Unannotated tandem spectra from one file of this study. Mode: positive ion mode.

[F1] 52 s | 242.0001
1. (98.9778 333)
2. (116.9883 825)
3. (126.9728 258)
4. (134.9989 3374)
5. (144.9832 1997)
6. (153.0095 423)
7. (154.9678 767)
8. (162.9939 3308)
9. (172.9784 7056)
10. (182.9630 622)
11. (190.9889 10000)
12. (200.9734 7124)
13. (218.9841 7363)

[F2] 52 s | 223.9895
1. (68.9825 245)
2. (96.9372 586)
3. (102.9479 232)
4. (113.9640 251)
5. (114.9482 1190)
6. (116.9883 1086)
7. (132.9589 911)
8. (134.9988 4492)
9. (137.9645 712)
10. (144.9831 479)
11. (153.0093 1696)
12. (155.9747 1906)
13. (159.9449 369)
14. (162.9938 6846)
15. (172.9790 794)
16. (177.9569 995)
17. (190.9886 10000)
18. (200.9740 409)
19. (218.9309 311)
20. (218.9838 3162)

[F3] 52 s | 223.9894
1. (114.9482 425)
2. (116.9881 852)
3. (132.9581 266)
4. (134.9987 3242)
5. (137.9641 276)
6. (144.9831 516)
7. (153.0093 1434)
8. (155.9746 920)
9. (162.9939 5884)
10. (172.9786 323)
11. (177.9563 396)
12. (190.9685 268)
13. (190.9889 10000)
14. (218.9842 3267)

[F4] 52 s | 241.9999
1. (84.9595 260)
2. (98.9779 236)
3. (116.9882 758)
4. (126.9726 283)
5. (134.9987 3074)
6. (144.9831 1764)
7. (153.0093 483)
8. (154.9677 739)
9. (162.9937 3364)
10. (172.9781 7012)
11. (182.9628 583)
12. (190.9885 10000)
13. (200.9729 7217)
14. (218.9836 7817)

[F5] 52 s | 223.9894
1. (96.9373 371)
2. (102.9481 580)
3. (113.9635 431)
4. (114.9479 1686)
5. (116.9882 688)
6. (132.9585 1589)
7. (134.9986 4058)
8. (137.9638 1256)
9. (144.9832 840)
10. (153.0093 1351)
11. (155.9745 3103)
12. (156.9825 272)
13. (159.9461 567)
14. (162.9937 6831)
15. (172.9783 1003)
16. (177.9563 1315)
17. (190.9885 10000)
18. (200.9729 508)
19. (218.9839 3218)

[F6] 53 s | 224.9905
1. (117.9888 842)
2. (134.9985 836)
3. (135.9993 3464)
4. (145.9840 616)
5. (153.0088 400)
6. (154.0099 1432)
7. (162.9935 1047)
8. (163.9944 6182)
9. (173.9793 1174)
10. (190.9885 1586)
11. (191.9895 10000)
12. (192.0103 226)
13. (201.9742 258)
14. (218.9857 276)
15. (219.9845 3594)

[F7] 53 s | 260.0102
1. (84.9596 713)
2. (134.9989 734)
3. (144.9834 251)
4. (162.9938 1008)
5. (172.9784 1059)
6. (190.9887 5278)
7. (198.9406 222)
8. (200.9732 2455)
9. (204.0206 446)
10. (215.0816 690)
11. (218.9838 10000)
12. (231.9701 265)
13. (232.0155 1393)
14. (241.9527 218)

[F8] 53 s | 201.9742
1. (55.9344 1960)
2. (86.9923 1547)
3. (95.9308 1439)
4. (117.9888 1963)
5. (133.9585 1714)
6. (135.9995 8408)
7. (144.9850 1542)
8. (145.9840 6807)
9. (163.9946 10000)
10. (173.9790 4353)
11. (191.9898 6636)
12. (197.0051 1470)

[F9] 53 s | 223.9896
1. (42.0336 287)
2. (85.9455 265)
3. (96.9376 333)
4. (102.9481 251)
5. (113.9636 324)
6. (114.9480 1012)
7. (116.9882 909)
8. (132.9585 728)
9. (134.9987 4272)
10. (137.9637 693)
11. (144.9826 506)
12. (153.0093 1853)
13. (155.9746 1974)
14. (159.9457 249)
15. (162.9938 7549)
16. (172.9788 395)
17. (177.9564 622)
18. (190.9888 10000)
19. (195.1494 249)
20. (218.9839 3093)

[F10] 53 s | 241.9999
1. (98.9776 406)
2. (116.9881 1021)
3. (126.9726 311)
4. (134.9987 3049)
5. (144.9830 2104)
6. (153.0092 382)
7. (154.9675 1050)
8. (162.9937 3323)
9. (172.9781 7378)
10. (182.9627 801)
11. (190.9885 10000)
12. (200.9730 7896)
13. (218.9836 7827)

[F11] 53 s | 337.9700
1. (100.0243 606)
2. (110.0087 10000)
3. (111.0095 1256)
4. (112.0062 1433)
5. (123.0403 2527)
6. (124.0411 352)
7. (125.0379 404)
8. (128.0192 4050)
9. (129.0201 499)
10. (130.0168 602)
11. (151.0352 3889)
12. (152.0361 450)
13. (153.0328 591)
14. (182.9628 942)
15. (200.9733 2311)
16. (201.9742 518)
17. (202.9709 573)
18. (218.9839 1212)
19. (223.9893 7446)
20. (224.9905 2148)
21. (225.9870 2017)
22. (241.9998 5503)
23. (243.0009 1588)
24. (243.9974 1567)
25. (255.9391 352)
26. (265.0158 873)
27. (268.9483 846)
28. (286.9590 348)

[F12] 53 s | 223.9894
1. (114.9478 337)
2. (116.9880 1036)
3. (134.9986 3831)
4. (144.9831 437)
5. (153.0092 1411)
6. (155.9743 412)
7. (162.9935 6484)
8. (172.9783 455)
9. (181.0043 212)
10. (190.9684 341)
11. (190.9885 10000)
12. (191.0092 210)
13. (200.9719 237)
14. (218.9836 3826)

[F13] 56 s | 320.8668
1. (63.1042 1963)
2. (69.2773 1797)
3. (74.5823 1608)
4. (86.0547 1859)
5. (122.9242 10000)
6. (130.4718 2156)
7. (143.9992 1886)
8. (173.5276 8418)
9. (209.3472 1998)

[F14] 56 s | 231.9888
1. (43.7714 3047)
2. (48.1504 2805)
3. (72.2129 3010)
4. (84.1340 2903)
5. (96.1014 2859)
6. (97.1173 3071)
7. (169.7758 3486)
8. (173.5225 10000)
9. (173.5418 9507)

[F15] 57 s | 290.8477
1. (122.9242 10000)

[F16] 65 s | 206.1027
1. (206.1027 10000)

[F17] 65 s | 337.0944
1. (337.0945 10000)

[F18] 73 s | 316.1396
1. (316.1394 10000)

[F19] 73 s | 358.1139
1. (91.0541 645)
2. (119.0491 355)
3. (137.0598 10000)
4. (154.0863 792)

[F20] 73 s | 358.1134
1. (91.0539 641)
2. (119.0489 367)
3. (137.0595 10000)
4. (154.0862 813)

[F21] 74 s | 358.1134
1. (91.0539 641)
2. (119.0489 362)
3. (137.0595 10000)
4. (154.0861 798)

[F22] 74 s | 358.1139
1. (91.0540 606)
2. (119.0490 359)
3. (137.0596 10000)
4. (154.0862 777)

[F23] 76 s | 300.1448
1. (300.1447 10000)

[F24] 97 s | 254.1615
1. (254.1614 10000)

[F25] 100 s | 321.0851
1. (172.0368 10000)
2. (173.5292 807)

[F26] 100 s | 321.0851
1. (172.0367 10000)

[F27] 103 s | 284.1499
1. (284.1500 10000)

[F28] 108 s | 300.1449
1. (300.1449 10000)

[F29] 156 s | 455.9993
1. (91.0538 336)
2. (119.0488 853)
3. (147.0437 10000)
4. (157.9656 207)
5. (218.9740 262)
6. (219.9816 502)
7. (235.9766 209)
8. (245.9967 207)
9. (259.9768 423)
10. (275.9720 303)
11. (285.9926 283)

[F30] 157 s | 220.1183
1. (220.1184 10000)
